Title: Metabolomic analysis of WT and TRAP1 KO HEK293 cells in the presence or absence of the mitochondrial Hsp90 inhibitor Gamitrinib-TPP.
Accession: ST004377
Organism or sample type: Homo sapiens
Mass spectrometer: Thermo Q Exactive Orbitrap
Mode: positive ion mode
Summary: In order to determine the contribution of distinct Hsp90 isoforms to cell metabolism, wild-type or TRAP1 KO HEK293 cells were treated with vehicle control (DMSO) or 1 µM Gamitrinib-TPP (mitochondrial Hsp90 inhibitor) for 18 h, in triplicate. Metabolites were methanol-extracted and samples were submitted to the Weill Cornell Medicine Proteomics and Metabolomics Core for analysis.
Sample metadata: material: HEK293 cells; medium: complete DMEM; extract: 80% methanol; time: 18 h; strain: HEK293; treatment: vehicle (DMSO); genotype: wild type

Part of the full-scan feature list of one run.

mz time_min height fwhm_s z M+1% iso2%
83.060 0.21 1.6e6 19 - - -
81.045 0.21 1.5e6 13 - - -
116.118 0.47 1.4e6 29 1 5 -
83.060 0.61 1.6e6 23 - - -
81.045 0.61 1.4e6 28 - - -
81.045 0.74 1.5e6 8 - - -
81.045 0.92 1.5e6 11 - - -
88.112 1.01 3.7e5 40 - - -
83.060 1.23 1.7e6 8 - - -
83.060 1.41 1.6e6 9 - - -
81.045 1.90 1.5e6 47 - - -
95.060 1.90 5.7e5 35 - - -
102.103 1.90 3.4e5 21 - - -
74.096 1.96 5.3e5 24 - - -
680.480 1.96 3.2e5 11 1 49 13
83.060 2.02 3.5e6 17 - - -
384.295 2.02 2.0e6 12 1 18 3
484.312 2.02 7.9e5 11 1 22 4
440.285 2.02 7.1e5 12 1 24 5
498.327 2.02 5.4e5 10 1 26 6
542.353 2.02 5.3e5 11 1 27 6
528.338 2.02 4.3e5 11 1 30 -
586.380 2.02 3.1e5 10 1 32 -
470.296 2.02 2.9e5 11 1 24 -
354.285 2.04 3.8e7 11 1 19 2
758.569 2.04 9.2e5 15 1 51 -
786.600 2.04 6.1e5 14 1 44 15
426.270 2.04 5.7e5 11 1 20 5
359.240 2.04 3.7e5 11 1 17 -
808.584 2.04 3.5e5 12 1 45 -
784.584 2.04 3.5e5 14 1 47 -
415.211 2.06 4.2e6 12 1 27 5
432.238 2.06 3.7e6 12 1 26 5
760.585 2.06 1.4e6 14 1 43 13
732.553 2.06 1.1e6 14 1 46 13
437.193 2.06 9.6e5 11 1 26 4
382.243 2.06 5.8e5 12 1 18 -
782.569 2.06 4.7e5 14 1 53 -
338.217 2.06 3.1e5 12 1 15 -
473.265 2.06 3.1e5 12 1 26 -
453.167 2.08 3.2e5 14 1 35 -
81.045 2.17 1.5e6 10 - - -
81.045 2.27 1.5e6 18 - - -
83.060 2.29 2.5e6 9 - - -
171.149 2.36 6.7e5 13 1 11 -
83.060 2.40 1.9e6 9 - - -
192.160 2.80 5.9e5 15 1 10 -
114.091 2.85 1.2e7 12 1 7 -
227.175 2.85 7.8e5 8 1 13 -
160.076 2.89 6.0e5 12 1 11 -
195.123 2.89 4.3e5 11 1 9 -
198.053 2.94 3.0e5 11 1 5 -
81.045 3.05 1.5e6 19 - - -
83.060 3.12 1.7e6 12 - - -
267.145 3.12 1.2e6 9 1 14 -
151.097 3.12 5.5e5 7 1 6 -
83.060 3.16 1.5e6 4 - - -
83.060 3.22 1.6e6 8 - - -
125.071 3.27 9.8e5 185 - - -
79.021 3.31 7.9e5 7 - - -
298.097 3.33 8.5e5 30 - - -
79.021 3.44 1.1e6 5 - - -
79.021 3.49 1.1e6 20 1 3 6
123.055 3.62 2.3e6 24 1 8 1
83.060 3.78 1.7e6 37 - - -
167.093 3.96 1.8e6 25 1 7 -
83.060 3.98 1.7e6 9 - - -
95.060 4.16 5.4e5 131 - - -
81.045 4.35 1.5e6 12 - - -
83.060 4.38 2.1e6 13 - - -
170.081 4.40 1.9e7 24 1 9 1
152.071 4.42 2.0e6 22 1 9 -
134.060 4.42 5.4e5 16 - - -
214.088 4.42 2.8e5 22 - - -
81.045 4.46 1.5e6 14 - - -
83.060 4.48 2.1e6 22 - - -
114.091 4.59 1.9e6 125 - - -
168.066 4.59 4.0e5 21 1 8 -
95.060 4.64 5.4e5 188 - - -
124.087 4.66 1.5e6 208 - - -
81.045 4.71 1.5e6 7 - - -
81.045 4.84 1.5e6 23 - - -
83.060 4.88 1.7e6 34 - - -
246.170 5.00 5.3e6 24 1 13 1
81.045 5.24 1.4e6 42 - - -
83.060 5.29 1.5e6 8 - - -
232.154 5.58 1.3e7 17 1 12 1
83.060 5.62 2.0e6 19 - - -
136.062 5.73 1.8e6 19 1 6 -
81.045 5.87 1.3e6 8 - - -
114.066 6.00 7.3e6 17 1 4 -
227.125 6.00 4.5e5 13 1 8 -
136.048 6.02 7.7e5 16 1 5 -
83.060 6.18 1.5e6 7 - - -
83.060 6.25 2.2e6 7 - - -
128.954 6.27 6.5e5 102 - - -
81.045 6.29 1.3e6 27 - - -
218.150 6.33 3.9e5 15 1 7 -
83.060 6.35 2.7e6 8 - - -
218.139 6.38 5.6e7 15 1 11 1
